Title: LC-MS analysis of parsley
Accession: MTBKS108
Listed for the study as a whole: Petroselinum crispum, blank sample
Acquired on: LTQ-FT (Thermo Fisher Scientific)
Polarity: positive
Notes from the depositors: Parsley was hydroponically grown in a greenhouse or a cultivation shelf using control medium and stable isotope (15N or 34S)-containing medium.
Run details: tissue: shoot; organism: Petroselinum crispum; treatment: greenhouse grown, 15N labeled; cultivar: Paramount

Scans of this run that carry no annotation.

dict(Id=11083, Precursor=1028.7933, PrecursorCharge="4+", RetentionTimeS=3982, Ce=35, MZ=[397.2563,484.3045,485.3457,698.3937,758.6545,809.3047,824.0709,846.9849,866.0265,867.7681,917.3010,927.5427,985.6035,993.7213,1000.1719,1014.4271,1141.5120,1169.4216,1199.4619,1231.5747,1301.6260,1322.5121,1383.6476,1384.4266,1410.7946], h=[125,290,225,140,189,305,98,245,215,999,154,508,545,598,392,125,604,547,507,230,215,125,305,185,692])

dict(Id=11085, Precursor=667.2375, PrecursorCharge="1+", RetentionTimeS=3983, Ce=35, MZ=[204.9063,213.2228,214.9125,266.7487,278.9336,287.0268,288.1709,291.3396,307.2256,320.2346,370.0656,401.3240,453.5135,467.7578,492.6001,505.0530,506.1933,522.2153,535.2679,538.1444,565.1943,581.1945,588.8748,606.4545,608.2755,609.3146,621.5059,623.8506,624.4630,625.1744,631.1096,631.9776,649.5430,650.4184,651.4520,653.5006], h=[140,124,150,134,366,520,143,222,171,133,134,405,513,400,134,905,865,115,120,177,153,419,115,190,569,454,134,250,462,246,106,360,133,999,128,644])

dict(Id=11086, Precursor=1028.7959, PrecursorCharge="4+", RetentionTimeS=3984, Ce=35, MZ=[665.3895,683.0579,721.2866,786.6178,820.8401,848.7399,889.1656,932.4364,956.2643,968.5146,983.2197,984.3768,990.1782,992.8617,1002.0121,1008.6498,1012.5063,1090.6243,1126.4565,1141.5314,1167.9725,1194.7911,1248.1274,1385.7982,1410.8689], h=[303,160,237,175,325,101,554,346,217,538,373,237,401,175,999,768,601,569,423,400,423,998,206,460,229])

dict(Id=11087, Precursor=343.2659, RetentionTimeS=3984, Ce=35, MZ=[307.2394,315.3477,325.2458], h=[65,70,999])

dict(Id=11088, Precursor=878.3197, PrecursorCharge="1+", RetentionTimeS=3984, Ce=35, MZ=[281.0028,390.4302,484.2673,519.1172,521.1110,534.0132,546.8444,676.1098,767.4025,788.7368,818.1299,820.9257,860.3633,861.9449], h=[245,297,999,497,455,676,351,271,228,912,601,370,914,822])

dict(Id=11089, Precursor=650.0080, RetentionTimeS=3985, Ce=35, MZ=[219.1247,263.0902,271.1924,291.9475,307.2608,312.0933,323.0550,324.0442,353.2831,368.0148,379.2848,444.2786,461.2714,462.3568,485.1535,485.9831,498.2843,524.3105,525.4639,533.1281,540.5442,561.3101,562.4516,563.4474,568.4473,569.2481,570.4026,586.5951,600.0878,605.3878,612.9678,617.2487,627.0012,631.1478,632.0643,641.2791], h=[76,98,123,100,102,130,150,83,131,243,109,220,93,74,133,131,184,104,123,169,157,87,116,106,238,128,88,95,76,344,373,405,160,999,350,111])

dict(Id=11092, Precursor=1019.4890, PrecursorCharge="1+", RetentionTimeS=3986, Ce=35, MZ=[310.1431,311.1239,461.3989,473.0864,529.3955,709.1374,727.2206,821.3834,839.2927,857.2729,871.2764,889.3396,943.4884,983.4603,1001.2954], h=[47,342,68,55,59,83,131,80,235,999,55,202,58,70,365])

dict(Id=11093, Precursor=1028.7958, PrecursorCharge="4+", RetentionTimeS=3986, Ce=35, MZ=[299.4252,409.4043,413.2159,435.2235,498.9472,551.5027,575.0798,711.3883,835.4039,839.6106,905.9047,922.3223,930.5575,949.6234,982.0173,984.1559,1008.4324,1011.7672,1013.9475,1017.4189,1091.1997,1091.8508,1168.5256,1305.4980], h=[637,400,203,999,225,211,374,265,494,805,248,623,569,408,674,182,952,597,564,291,584,660,876,597])

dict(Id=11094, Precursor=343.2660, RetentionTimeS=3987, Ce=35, MZ=[315.3917,325.1197], h=[48,999])

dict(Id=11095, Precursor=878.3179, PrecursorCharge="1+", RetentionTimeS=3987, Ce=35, MZ=[307.1318,519.1874,521.3276,692.1975,716.5038,745.4613,756.6441,772.1061,788.4297], h=[176,999,821,260,134,228,552,365,253])

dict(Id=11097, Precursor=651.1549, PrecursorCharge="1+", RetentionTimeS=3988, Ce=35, MZ=[271.1077,519.1300,565.1699], h=[999,619,50])

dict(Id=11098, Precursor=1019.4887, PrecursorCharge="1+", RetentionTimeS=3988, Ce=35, MZ=[311.1525,461.2618,473.2618,529.4451,691.4351,709.2722,727.2021,781.3148,821.2660,839.4193,856.6982,857.3156,871.3010,889.2942,943.3959,983.4418,1001.4125], h=[529,117,66,66,64,117,208,59,147,275,151,999,90,206,101,53,389])

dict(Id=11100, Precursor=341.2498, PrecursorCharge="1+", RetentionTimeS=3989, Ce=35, MZ=[314.3621,325.1682], h=[172,999])

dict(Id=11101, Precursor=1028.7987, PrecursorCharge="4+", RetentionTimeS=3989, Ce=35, MZ=[514.5569,594.2289,718.4861,761.0460,766.4009,867.2098,883.9967,889.7440,895.6370,917.4082,943.8575,966.5739,983.7257,985.4221,990.3397,1010.0828,1011.1794,1075.3867,1089.0680,1090.8674,1132.3657,1167.8950,1227.2498,1247.5933,1259.5266,1282.4989,1342.8053,1518.0018,1541.6537], h=[578,246,301,340,147,934,247,611,261,547,305,253,508,723,580,509,400,840,235,561,351,507,442,394,490,999,751,422,306])

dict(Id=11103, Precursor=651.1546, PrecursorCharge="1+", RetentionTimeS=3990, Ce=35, MZ=[271.0412,433.1718,519.1069,565.1190], h=[999,52,563,44])

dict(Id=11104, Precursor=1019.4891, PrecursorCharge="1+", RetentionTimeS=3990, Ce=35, MZ=[311.1979,461.3124,473.2227,529.4398,691.4953,709.2100,727.2773,821.4236,827.3488,838.8292,839.4851,857.2489,871.4069,889.2876,943.2926,983.5497,1001.2006], h=[378,69,44,49,55,119,201,48,40,57,188,999,83,209,51,70,380])

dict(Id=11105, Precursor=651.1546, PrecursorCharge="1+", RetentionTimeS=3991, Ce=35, MZ=[271.0236,272.0859,404.2418,433.0784,434.2645,476.1528,519.0576,520.0909,566.1552], h=[999,807,53,46,57,49,226,793,81])

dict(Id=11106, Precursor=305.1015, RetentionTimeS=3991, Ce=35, MZ=[202.9822], h=[999])

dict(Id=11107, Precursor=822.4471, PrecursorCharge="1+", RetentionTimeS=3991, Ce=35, MZ=[445.3702,463.3656,476.8865,534.2366,592.6603,594.3374,607.3726,647.3808,660.1779,703.7117,712.7379,724.9500,751.3361,769.2637,777.1486,787.1656,804.2198], h=[147,368,74,59,63,73,999,45,92,55,96,65,109,244,60,58,72])

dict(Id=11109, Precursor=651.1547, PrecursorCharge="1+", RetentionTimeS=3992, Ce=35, MZ=[271.0849,272.0446,403.1613,404.2376,433.0856,434.1915,476.1646,519.0641,520.1813,565.9407], h=[999,869,71,43,59,87,41,259,861,99])

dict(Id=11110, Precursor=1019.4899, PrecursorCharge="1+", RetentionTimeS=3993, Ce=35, MZ=[307.3719,311.1053,312.1402,420.5086,461.2015,462.3783,473.2480,529.5198,530.4001,666.6417,692.6342,709.6699,710.5375,727.6234,728.4669,772.1025,786.2228,822.5657,828.3854,839.5610,840.4658,854.4097,857.5059,858.3793,889.1333,890.3422,944.3591,984.3043,1002.3333], h=[44,694,115,60,41,115,63,68,106,47,150,100,95,147,81,62,46,69,48,124,396,59,367,999,58,321,75,88,683])

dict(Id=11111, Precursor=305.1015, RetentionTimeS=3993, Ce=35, MZ=[202.9685], h=[999])

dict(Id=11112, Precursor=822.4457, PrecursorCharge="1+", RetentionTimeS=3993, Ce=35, MZ=[303.0995,445.1483,462.7424,463.4751,481.3788,483.3107,539.2899,607.3989,692.0556,702.1889,740.5964,761.8244,763.5372,786.3101,790.1714,804.4448], h=[43,59,51,598,54,40,40,999,57,67,41,69,51,48,47,79])

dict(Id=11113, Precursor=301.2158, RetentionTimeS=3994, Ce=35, MZ=[137.0466,145.0601,161.0587,171.0314,173.0707,225.2440,265.2431,269.2330,283.1964,286.0762], h=[100,47,50,73,166,49,195,44,999,178])

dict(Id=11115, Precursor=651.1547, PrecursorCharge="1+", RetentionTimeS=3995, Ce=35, MZ=[271.0577,272.0961,403.2026,433.2155,434.2251,476.0612,519.3025,520.2156,565.6554], h=[999,883,45,67,49,51,302,783,60])

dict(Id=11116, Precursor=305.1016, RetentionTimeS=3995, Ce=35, MZ=[203.0864], h=[999])

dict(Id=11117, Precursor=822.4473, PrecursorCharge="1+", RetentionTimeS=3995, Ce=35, MZ=[319.6524,421.1783,445.3818,463.3115,536.2242,607.4179,625.4576,646.1299,659.8990,669.7911,751.2194,769.1559,776.0510,804.2206], h=[55,66,56,241,69,999,67,104,105,65,88,138,42,202])

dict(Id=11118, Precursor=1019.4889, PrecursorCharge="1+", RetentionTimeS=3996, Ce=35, MZ=[310.8547,324.7701,461.5169,529.7025,530.5703,572.8918,692.4684,710.5268,727.1733,728.1613,764.2843,772.4088,822.1761,839.5334,840.4176,857.1376,858.2190,872.4752,889.8484,890.4705,944.5205,984.2661,1002.2548], h=[514,56,54,142,50,57,47,117,47,195,48,51,49,80,158,390,999,53,102,413,82,58,389])

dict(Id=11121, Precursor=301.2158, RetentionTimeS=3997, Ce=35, MZ=[121.0333,137.0238,171.0555,173.1002,255.1740,265.1944,283.2241,286.0768], h=[51,82,84,142,44,228,999,166])

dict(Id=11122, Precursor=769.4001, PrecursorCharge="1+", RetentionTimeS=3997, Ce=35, MZ=[239.2063,253.1173,298.2394,314.0004,339.2372,349.2274,360.8568,395.4869,398.2704,419.1019,435.1526,439.5010,445.1235,463.3569,483.3223,528.7859,539.0768,555.5459,567.4023,593.1514,607.3990,617.1221,625.4304,650.8160,654.9086,657.3919,665.2635,679.7139,680.7468,697.4494,709.3627,733.3477,734.1041,741.0157,750.8034,751.4374], h=[209,160,122,155,136,161,218,240,155,155,105,181,258,140,424,199,254,129,328,141,999,139,108,119,108,143,150,216,170,202,104,297,255,129,125,729])

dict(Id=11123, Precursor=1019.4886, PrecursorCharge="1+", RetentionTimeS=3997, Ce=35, MZ=[311.0964,312.1158,365.3889,461.3039,462.4156,473.2466,512.4807,529.4526,530.2765,604.9834,692.6406,710.3456,711.6412,727.1680,728.4139,763.6376,771.4153,822.1924,839.2562,840.3500,854.4243,857.4478,858.4117,872.4031,888.9445,889.8429,890.5972,944.5535,984.4835,1002.3818], h=[543,46,54,82,168,80,125,47,70,75,46,196,65,215,340,42,41,66,126,212,80,291,999,53,50,104,68,170,79,559])

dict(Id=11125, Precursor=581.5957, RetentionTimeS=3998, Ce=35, MZ=[234.1377,237.0267,243.0635,287.0999,296.1083,305.1527,314.7307,325.3175,326.3975,337.2399,342.9244,364.8861,373.1887,391.4404,393.4636,409.2998,415.3204,416.1826,417.0776,435.0695,449.1756,449.8940,468.2419,474.8585,481.3721,500.8708,520.8096,521.4399,523.5780,535.6907,537.1826,540.4401,563.4793,564.2626,567.6124,569.8521], h=[90,185,151,91,141,88,273,138,153,377,98,108,567,224,165,279,148,88,424,111,300,144,234,88,253,181,105,144,158,324,279,144,999,484,189,126])

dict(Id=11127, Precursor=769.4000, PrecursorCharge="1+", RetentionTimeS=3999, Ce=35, MZ=[222.8981,253.0870,275.2557,313.3013,321.2220,337.1127,339.3378,353.1414,355.1907,375.4368,377.0385,406.9081,427.2923,434.8638,446.1047,463.2296,465.1246,523.7413,529.2580,543.5024,571.4550,585.7037,589.2521,607.1774,613.3501,619.3806,625.6418,635.5126,639.6283,654.2244,669.7759,697.2883,705.3500,715.6299,719.3708,751.3406], h=[66,94,103,58,237,90,66,166,125,138,191,85,176,90,100,113,78,85,71,93,144,71,176,375,142,95,66,117,100,114,176,88,149,79,186,999])

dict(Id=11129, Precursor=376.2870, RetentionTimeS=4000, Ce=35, MZ=[134.0690,151.9960,164.9885,167.1988,169.0919,179.9692,185.0602,192.9676,205.2037,219.1648,245.9125,255.0583,259.0111,265.9779,272.2062,280.2449,285.0493,287.9990,293.1366,309.2112,314.3053,319.2230,327.9342,330.0838,331.3608,332.1733,332.8201,340.1388,341.0075,344.1390,345.0687,347.1086,348.7699,358.2088,359.3155], h=[40,66,98,106,119,92,50,50,143,118,66,84,57,122,95,82,143,181,286,148,159,309,194,215,172,45,114,190,80,66,236,64,93,999,524])

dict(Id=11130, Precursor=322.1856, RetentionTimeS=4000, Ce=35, MZ=[98.9775,111.0526,135.1598,150.9388,203.0619,226.1381,264.0680,264.9997,276.1690,277.3389,285.2026,286.3423,290.1375,290.8627,304.0170,304.9850,313.2303], h=[131,165,56,56,43,44,52,127,185,46,87,54,72,51,999,49,68])

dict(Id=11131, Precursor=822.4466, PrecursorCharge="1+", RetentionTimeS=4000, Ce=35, MZ=[378.0385,464.4561,557.2731,572.5827,590.3943,607.4750,608.3924,609.5818,627.6879,641.2425,665.3043,675.0710,689.0521,691.6002,725.7435,752.5374,770.1409,779.1060,780.6205,791.1328], h=[110,137,97,44,44,250,999,99,110,47,59,57,55,75,40,156,129,63,71,48])

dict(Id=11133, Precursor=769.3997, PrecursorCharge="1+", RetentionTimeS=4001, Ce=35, MZ=[229.2562,267.0504,308.6693,319.3031,335.1328,359.2544,361.2652,367.2891,377.3751,395.0784,401.2306,411.4303,429.4098,447.0244,454.3250,463.2159,493.5145,495.0581,555.1683,569.7003,595.4786,598.3310,600.7271,607.4119,617.4091,628.7244,629.5181,651.7164,686.7510,705.2403,715.7248,721.9522,732.5380,733.4129,751.2933,755.0946], h=[73,51,52,69,51,100,110,68,81,139,90,83,58,109,145,235,87,48,103,53,71,51,62,412,65,62,55,54,57,58,73,51,49,686,999,351])

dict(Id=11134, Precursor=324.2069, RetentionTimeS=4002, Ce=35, MZ=[268.1558], h=[999])

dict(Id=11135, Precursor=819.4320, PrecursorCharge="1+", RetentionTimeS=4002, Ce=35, MZ=[631.8068,644.1144,738.5723,801.1054], h=[48,45,49,999])

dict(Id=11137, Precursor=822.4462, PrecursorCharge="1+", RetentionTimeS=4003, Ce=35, MZ=[239.2318,358.9658,385.1912,463.5403,464.3248,510.5888,529.4945,544.8096,549.5583,572.3079,582.9868,589.7674,590.4178,607.2659,608.2942,608.8969,627.4606,639.2434,657.4660,661.2943,689.1218,704.7239,706.3809,723.7366,752.3491,761.9123,770.0111,779.0009,780.1603,785.1389,791.5211,799.0511,805.3206,813.1430], h=[252,80,54,311,357,95,83,80,82,123,90,81,183,458,999,61,83,84,327,192,54,71,89,179,690,111,140,215,263,43,100,97,332,43])
